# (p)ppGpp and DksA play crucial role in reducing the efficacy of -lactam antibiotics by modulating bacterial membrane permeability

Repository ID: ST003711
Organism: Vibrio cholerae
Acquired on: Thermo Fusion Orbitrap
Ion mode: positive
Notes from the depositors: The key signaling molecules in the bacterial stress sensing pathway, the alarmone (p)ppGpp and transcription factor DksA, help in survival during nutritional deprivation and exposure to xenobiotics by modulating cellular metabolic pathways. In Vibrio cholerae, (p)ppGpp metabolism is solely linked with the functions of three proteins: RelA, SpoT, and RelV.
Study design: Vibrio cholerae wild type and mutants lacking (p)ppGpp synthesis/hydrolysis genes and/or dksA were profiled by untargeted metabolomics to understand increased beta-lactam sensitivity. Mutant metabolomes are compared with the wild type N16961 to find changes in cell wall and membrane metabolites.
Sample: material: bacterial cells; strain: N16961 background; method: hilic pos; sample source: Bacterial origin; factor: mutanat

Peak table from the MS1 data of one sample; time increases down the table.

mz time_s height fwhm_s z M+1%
682.4874 13 4.4e3 11 - -
182.0319 15 4.4e3 9 - -
137.9436 17 6.2e3 41 - -
867.4862 17 5.3e3 41 - -
139.0503 17 5.2e3 18 - -
294.9295 17 4.4e3 9 - -
131.1180 19 5.9e3 48 - -
972.1330 19 5.1e3 34 - -
293.1748 20 6.6e3 41 - -
612.1819 20 4.6e3 23 - -
399.2509 20 4.2e3 14 - -
372.3191 22 5.3e3 19 - -
881.4634 24 5.7e3 18 - -
192.1747 24 5.3e3 43 - -
139.0696 24 4.9e3 27 - -
222.7961 24 4.4e3 25 - -
779.8495 26 4.3e3 25 - -
586.4966 26 4.3e3 16 - -
318.7246 26 4.3e3 32 - -
754.9256 27 5.6e3 27 - -
659.4399 27 4.9e3 19 - -
318.8787 27 4.8e3 9 - -
661.4375 27 4.3e3 25 - -
522.5975 29 6.1e3 30 - -
698.3686 29 4.3e3 21 - -
750.3357 29 4.2e3 27 - -
403.6972 31 5.7e3 23 - -
289.2375 31 5.3e3 21 - -
124.0870 31 4.9e3 9 - -
112.0758 31 4.5e3 27 - -
502.2648 31 4.2e3 14 - -
524.3070 31 4.2e3 28 - -
964.2197 35 6.4e3 16 - -
780.8110 35 6.1e3 34 - -
310.8474 35 5.7e3 27 - -
124.9227 35 4.8e3 12 - -
510.3274 35 4.7e3 14 - -
425.6631 35 4.7e3 11 - -
217.1071 35 4.5e3 12 - -
125.1074 35 4.2e3 23 - -
